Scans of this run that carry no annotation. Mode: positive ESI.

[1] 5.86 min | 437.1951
97.991 8
106.067 5
123.059 6
127.112 6
136.931 7
170.859 6
185.016 5
187.098 7
191.108 7
200.017 5
221.091 5
231.122 7
248.928 6
313.111 6
313.202 6
322.865 5
330.110 6
437.192 100

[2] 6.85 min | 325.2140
93.067 8
95.048 9
105.083 9
111.048 9
121.065 9
132.081 8
159.009 10
171.024 8
172.869 9
179.182 10
186.134 8
187.147 8
214.262 10
237.098 8
253.136 9
273.186 8
285.281 11
325.213 100

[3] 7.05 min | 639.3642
87.057 7
117.089 9
149.019 9
164.923 8
164.956 8
183.144 7
247.178 7
301.143 18
325.055 7
325.215 11
325.277 8
327.230 100
328.231 23
335.123 36
337.117 10
337.121 16
365.138 14
441.112 8

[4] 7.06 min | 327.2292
96.090 10
134.106 11
147.116 10
167.061 11
170.050 12
184.079 11
197.190 11
217.087 10
225.130 10
239.135 14
243.210 14
244.175 11
253.841 13
257.144 16
262.136 10
301.084 10
325.208 37
327.228 100

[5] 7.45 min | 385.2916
135.120 14
157.965 11
158.961 11
221.222 10
230.216 12
263.964 12
273.189 10
295.180 10
299.234 11
324.332 18
327.230 56
328.235 28
329.240 10
331.266 10
343.180 11
347.121 10
371.997 12
385.289 100

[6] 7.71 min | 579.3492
131.921 6
169.089 6
197.089 6
219.104 7
227.090 6
284.768 7
301.018 7
301.142 10
317.176 6
327.228 11
332.146 6
343.225 7
357.233 5
397.837 6
416.268 7
576.414 7
576.553 7
579.351 100

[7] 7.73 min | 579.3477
120.988 9
148.040 11
184.069 11
196.981 12
245.029 9
293.198 18
301.141 32
309.201 10
321.235 17
327.221 17
344.975 9
372.887 10
377.190 11
385.186 10
396.245 10
576.419 12
577.415 14
579.351 100

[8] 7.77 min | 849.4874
85.101 8
109.104 9
115.080 10
152.158 8
156.012 9
192.071 9
230.050 8
299.256 100
300.262 23
311.158 12
359.246 11
396.071 9
489.038 9
493.770 9
521.451 16
523.464 28
524.476 11
531.066 10

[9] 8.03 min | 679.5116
189.006 2
287.202 2
294.845 2
305.244 12
306.245 6
322.158 2
327.228 7
349.271 13
350.267 2
351.250 100
352.254 16
353.202 3
355.224 2
373.231 5
378.333 5
442.942 2
473.769 2
677.479 8

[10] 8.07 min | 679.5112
135.123 1
305.244 13
306.248 3
349.190 1
349.233 3
349.271 3
350.264 2
351.082 1
351.183 1
351.250 100
352.254 19
353.168 1
353.263 14
354.266 2
355.224 2
537.480 1
538.491 1
677.481 2

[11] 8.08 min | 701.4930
137.133 7
164.008 13
164.925 13
194.998 11
327.226 63
328.238 8
346.302 7
352.257 7
353.277 14
361.234 7
367.226 7
369.166 7
371.154 11
371.215 9
373.232 100
374.235 20
375.240 11
563.498 8

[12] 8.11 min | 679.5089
123.094 6
275.286 6
305.246 28
313.280 6
349.230 15
349.269 9
350.272 6
351.249 100
352.254 15
355.229 6
373.230 13
395.134 6
460.030 6
507.357 6
537.480 12
538.493 7
545.241 6
563.507 6

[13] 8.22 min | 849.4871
95.084 15
100.871 8
155.008 8
184.899 9
199.098 10
285.241 15
299.257 100
300.260 13
301.270 14
313.272 13
327.234 11
373.234 9
521.459 23
522.461 11
523.470 19
524.476 16
551.499 9
659.383 9

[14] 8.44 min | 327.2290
83.085 10
89.062 11
111.079 8
116.070 8
124.089 9
127.078 9
135.111 8
137.133 8
140.994 8
148.089 9
151.142 8
175.147 10
212.884 8
235.039 8
261.161 8
271.234 8
325.212 13
327.228 100

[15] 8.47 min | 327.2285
91.054 11
95.088 14
98.985 10
109.105 13
113.080 12
115.965 9
124.086 9
142.122 13
153.013 13
159.116 10
166.160 11
184.208 11
193.133 10
211.107 11
215.885 16
238.879 10
280.128 10
327.227 100

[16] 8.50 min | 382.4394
83.028 12
97.102 12
125.987 10
126.966 14
135.118 12
143.003 12
164.915 11
165.035 12
174.992 13
183.050 10
193.105 11
197.140 10
207.181 11
214.256 20
215.255 11
287.165 14
355.136 10
382.439 100

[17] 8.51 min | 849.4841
83.086 9
115.078 11
125.129 9
285.240 14
299.257 100
300.258 29
301.259 23
351.226 11
373.230 11
442.311 13
473.991 10
521.456 17
522.453 11
523.474 32
524.476 13
525.480 13
669.502 10
671.434 9

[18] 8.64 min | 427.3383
142.986 13
155.073 11
158.996 12
170.997 11
181.004 12
181.054 12
183.136 12
186.946 12
196.055 12
201.165 11
216.125 11
284.088 11
315.138 12
342.786 12
351.243 11
356.193 11
425.368 11
427.339 100

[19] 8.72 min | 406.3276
47.988 10
147.120 11
174.138 10
174.986 12
237.113 11
274.142 10
280.744 10
317.133 13
320.265 10
335.374 11
349.160 11
350.089 12
351.209 12
360.322 100
361.324 38
362.332 10
366.154 11
406.330 41

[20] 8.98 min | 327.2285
95.081 10
98.062 6
105.070 10
115.960 6
121.098 7
125.096 7
149.130 6
158.963 6
176.148 9
215.138 6
215.891 6
217.125 6
221.866 6
222.862 7
235.893 6
257.269 6
325.220 16
327.228 100

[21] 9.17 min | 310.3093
95.085 11
99.045 11
100.077 9
124.038 8
128.105 16
140.070 8
147.125 8
209.090 8
223.120 7
236.110 8
251.146 8
256.259 8
271.132 8
278.208 8
279.058 10
283.117 9
293.250 10
310.311 100

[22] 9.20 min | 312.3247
93.070 5
99.080 6
108.045 5
109.100 6
130.141 7
131.050 5
142.115 5
149.033 5
156.092 5
177.017 5
177.128 5
188.888 6
207.112 6
212.249 7
256.257 8
270.095 5
310.308 10
312.324 100

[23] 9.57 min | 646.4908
149.133 3
227.089 3
229.104 4
233.809 3
244.108 3
313.152 3
317.277 3
321.149 3
322.237 3
343.224 4
351.268 3
368.183 3
415.274 3
507.879 3
643.456 3
643.622 4
644.435 3
646.492 100

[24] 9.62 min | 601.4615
90.978 1
128.158 1
166.094 1
211.091 1
244.177 1
265.191 1
285.177 1
287.232 1
301.179 1
321.234 2
325.237 1
351.250 2
354.985 1
363.128 1
433.363 1
478.496 1
496.724 1
601.463 100

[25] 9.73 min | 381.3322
68.069 5
109.102 5
111.117 5
121.067 5
125.095 4
146.104 4
149.128 4
157.017 4
162.892 4
173.135 4
211.185 5
215.255 4
223.102 4
266.254 4
303.224 7
303.303 4
338.340 6
381.330 100

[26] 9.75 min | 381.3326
81.071 7
95.087 9
97.100 6
109.100 6
121.099 15
122.077 6
135.120 8
137.098 6
155.105 6
157.102 6
167.140 7
213.168 6
214.254 13
218.072 6
319.231 6
321.310 8
343.221 8
381.331 100

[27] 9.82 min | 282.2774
91.058 36
93.073 38
108.091 46
134.097 38
143.089 52
149.024 100
157.097 47
171.111 40
173.098 38
173.145 32
199.109 35
208.886 33
210.119 40
213.130 42
215.883 32
220.134 34
220.866 45
243.176 33

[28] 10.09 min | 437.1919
44.978 11
97.103 11
98.983 100
109.064 12
114.090 11
122.073 12
124.042 16
155.036 12
156.071 12
241.132 11
243.245 11
275.113 13
303.124 16
349.188 12
393.242 15
394.419 13
401.388 13
437.193 68

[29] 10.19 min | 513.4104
90.980 5
119.087 4
181.950 6
190.901 5
242.843 4
245.115 4
256.266 9
257.262 5
283.263 10
285.263 5
311.296 7
357.107 4
363.802 5
416.238 4
453.342 4
471.333 6
511.531 4
513.409 100

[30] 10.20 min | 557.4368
115.966 6
160.082 7
179.168 6
197.075 7
228.139 6
256.268 6
271.210 7
275.077 6
280.104 7
327.225 7
334.005 6
367.306 5
421.168 6
488.390 6
520.766 6
527.465 7
529.457 7
557.436 100

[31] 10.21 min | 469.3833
113.057 5
154.175 4
170.026 4
173.077 4
173.137 5
186.141 4
221.220 4
247.064 5
278.154 4
285.180 4
301.134 8
327.233 4
329.170 4
376.348 4
423.439 4
467.257 8
467.358 5
469.384 100

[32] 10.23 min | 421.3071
114.090 2
116.973 2
126.102 2
150.027 3
158.993 2
173.009 2
177.170 2
219.100 2
254.124 3
303.158 2
309.185 15
310.190 3
321.157 2
365.245 35
366.248 10
377.305 2
419.254 2
421.307 100

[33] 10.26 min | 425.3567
95.098 7
97.070 8
104.023 7
107.971 6
117.979 6
124.090 6
149.094 6
161.102 8
164.991 7
173.006 8
174.988 11
186.980 9
187.026 7
257.076 6
341.196 8
343.222 8
423.320 11
425.357 100

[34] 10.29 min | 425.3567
82.943 5
97.105 5
105.072 7
142.069 5
145.101 5
149.132 5
164.119 5
174.988 7
177.012 5
185.013 5
200.012 5
215.186 5
318.241 5
328.816 6
341.196 6
423.124 5
423.186 9
425.359 100

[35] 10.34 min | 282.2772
77.040 56
105.029 59
109.101 71
116.106 62
153.074 60
182.128 62
192.867 81
201.122 100
202.867 60
210.884 80
220.086 59
220.865 84
223.125 62
225.129 77
225.166 57
230.866 70
233.896 66
240.264 74

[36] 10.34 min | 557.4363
121.064 7
146.907 6
169.119 6
173.129 6
214.155 8
259.159 6
329.256 6
342.115 7
371.275 6
391.210 7
407.227 6
417.224 6
443.143 6
494.007 7
530.299 8
554.406 6
555.449 7
557.435 100

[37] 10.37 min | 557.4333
146.941 9
162.103 8
163.051 7
176.068 7
195.082 7
239.026 7
244.145 8
245.109 8
252.117 7
304.045 9
327.223 7
389.067 7
389.110 10
389.208 7
405.064 7
486.455 7
491.316 8
557.436 100

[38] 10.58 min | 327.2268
116.972 9
123.076 6
133.974 8
145.105 6
153.169 7
175.109 6
186.225 6
192.872 7
210.881 13
220.870 13
230.863 9
238.883 6
243.100 6
243.887 8
263.898 7
285.294 7
325.211 13
327.227 100

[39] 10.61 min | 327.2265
115.963 6
118.969 5
133.978 5
158.156 6
172.167 5
192.868 6
200.088 6
204.861 5
215.891 8
216.904 5
220.870 10
230.860 5
238.878 11
243.885 7
246.882 5
251.907 5
325.215 7
327.225 100

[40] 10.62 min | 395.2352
97.066 41
101.068 40
108.086 45
155.037 40
156.983 41
158.993 43
165.095 38
184.987 63
189.004 57
199.023 47
201.017 41
203.031 38
212.083 41
224.138 39
303.225 44
323.254 96
349.176 39
349.235 100

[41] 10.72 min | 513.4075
176.987 7
178.057 7
181.943 6
194.161 6
211.097 6
217.074 6
256.259 12
283.264 11
285.283 6
287.173 8
318.788 7
343.218 11
345.230 7
400.782 7
469.373 10
473.295 8
511.330 8
513.407 100

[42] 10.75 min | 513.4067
161.981 4
229.066 4
255.091 5
256.260 9
283.258 9
284.261 5
287.173 4
327.226 6
328.223 4
342.964 6
343.159 4
343.284 4
381.794 4
426.792 6
452.705 4
469.378 11
470.379 6
513.405 100

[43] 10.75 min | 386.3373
84.047 8
98.059 7
100.071 11
121.096 7
167.139 7
191.002 7
191.180 7
193.084 6
201.159 8
217.155 8
220.877 6
229.982 9
245.167 7
284.340 7
338.328 11
339.362 7
354.275 7
386.337 100

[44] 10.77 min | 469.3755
158.158 4
168.035 5
184.990 5
189.004 3
194.995 3
203.016 3
211.071 4
238.853 3
239.046 3
239.135 4
287.171 8
291.083 4
301.129 4
305.244 5
327.231 4
431.190 4
467.315 4
469.379 100

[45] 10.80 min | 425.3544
116.971 17
124.968 7
130.976 7
140.912 8
141.997 7
142.996 10
147.008 8
174.988 14
183.067 7
184.983 10
185.130 7
187.002 10
191.003 9
193.012 7
199.025 7
217.033 8
259.123 9
425.357 100

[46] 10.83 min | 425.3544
83.950 6
125.090 6
168.035 6
170.993 7
171.026 7
172.988 6
173.012 8
174.987 10
184.980 7
185.008 8
189.007 9
190.895 9
190.999 8
271.130 5
337.169 7
341.193 7
343.195 6
425.355 100

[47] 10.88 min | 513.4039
103.074 5
177.116 4
233.012 5
273.790 4
289.089 5
299.193 4
315.207 5
319.112 4
327.230 4
343.276 4
379.813 4
381.799 7
397.314 4
469.369 13
470.375 8
471.211 5
511.391 6
513.407 100

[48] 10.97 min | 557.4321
113.064 7
195.118 7
209.014 7
217.041 6
270.322 6
325.023 7
325.245 6
334.247 6
387.060 6
387.162 6
389.214 6
423.264 6
443.138 7
445.086 6
499.266 6
554.389 6
555.468 6
557.431 100

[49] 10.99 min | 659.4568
76.045 4
115.071 4
165.161 4
278.935 4
299.031 5
322.233 4
329.214 6
343.232 4
349.167 4
358.176 4
373.226 5
380.227 4
419.254 14
491.267 6
601.204 4
657.435 6
657.492 6
659.457 100

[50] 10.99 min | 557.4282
97.103 10
105.071 10
146.998 8
158.979 8
190.898 9
205.044 8
223.974 8
229.156 8
233.078 10
239.153 9
255.046 8
288.832 9
316.187 10
373.178 11
413.147 8
519.054 8
555.452 15
557.433 100

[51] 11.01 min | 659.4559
104.008 4
126.978 3
134.983 4
172.990 3
233.188 3
237.123 3
291.226 5
327.226 3
373.221 4
389.226 5
419.249 6
445.992 3
523.468 6
545.456 3
549.495 3
551.300 3
657.521 3
659.456 100

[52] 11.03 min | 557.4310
174.985 5
181.029 7
190.897 6
195.086 5
201.014 6
205.121 5
233.066 5
233.142 9
295.877 6
320.114 6
323.205 6
329.128 5
347.065 7
387.179 5
416.106 5
441.140 6
555.336 5
557.430 100

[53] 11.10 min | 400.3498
95.084 11
111.118 10
135.984 10
156.018 10
165.979 10
170.035 10
172.127 13
174.984 13
187.006 10
203.010 10
216.145 10
233.077 14
245.067 12
283.204 10
309.173 14
385.309 14
398.214 14
400.351 100

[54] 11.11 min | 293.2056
110.104 10
115.962 100
116.972 10
117.958 56
119.952 12
121.958 9
133.972 23
134.985 9
135.963 9
172.974 8
211.942 11
219.207 10
228.056 11
229.954 9
233.188 10
247.967 10
254.171 8
291.265 8

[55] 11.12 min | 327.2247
99.962 4
116.970 4
171.003 4
192.872 8
194.891 4
215.885 12
220.866 5
222.859 4
233.894 4
235.896 5
238.878 7
243.884 4
245.875 4
261.893 6
263.895 4
269.185 4
325.208 10
327.225 100

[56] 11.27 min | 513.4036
96.922 7
102.093 5
198.992 6
215.056 7
217.037 6
256.261 11
258.898 5
273.119 6
283.260 13
312.843 7
315.185 6
343.210 7
381.797 5
397.800 7
445.118 6
459.248 6
510.521 7
513.404 100

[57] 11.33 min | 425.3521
142.002 7
153.019 9
156.977 9
167.010 8
170.992 9
174.983 10
176.984 11
184.979 11
185.007 10
187.002 9
189.000 8
189.021 9
193.017 9
205.010 8
288.149 9
341.194 14
379.219 9
425.354 100

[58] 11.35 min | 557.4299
80.957 9
110.058 11
215.184 6
254.963 7
263.195 10
279.220 7
281.150 7
303.238 7
307.194 7
315.090 8
325.201 9
334.293 8
366.206 7
479.021 7
497.357 8
515.264 6
540.735 6
557.428 100

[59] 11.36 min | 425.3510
116.967 10
145.014 10
157.015 9
158.993 15
170.992 9
172.984 11
173.002 12
174.985 11
184.987 8
185.007 8
189.006 8
190.924 8
190.998 11
199.021 12
201.020 10
217.032 18
337.156 9
425.353 100

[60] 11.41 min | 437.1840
116.986 7
140.990 8
155.038 8
157.014 7
172.970 8
174.992 8
213.020 8
213.110 9
217.016 7
267.046 8
270.299 7
303.113 18
314.165 7
318.922 8
321.238 7
333.163 7
351.129 7
437.183 100

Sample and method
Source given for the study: environmental samples
MS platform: maXis
Study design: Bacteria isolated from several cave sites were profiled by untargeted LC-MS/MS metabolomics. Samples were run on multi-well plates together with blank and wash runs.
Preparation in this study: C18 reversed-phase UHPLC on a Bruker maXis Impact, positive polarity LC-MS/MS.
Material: bacterial isolate
Setting: cave
Title: Cave Bacteria Metabolic Profiling
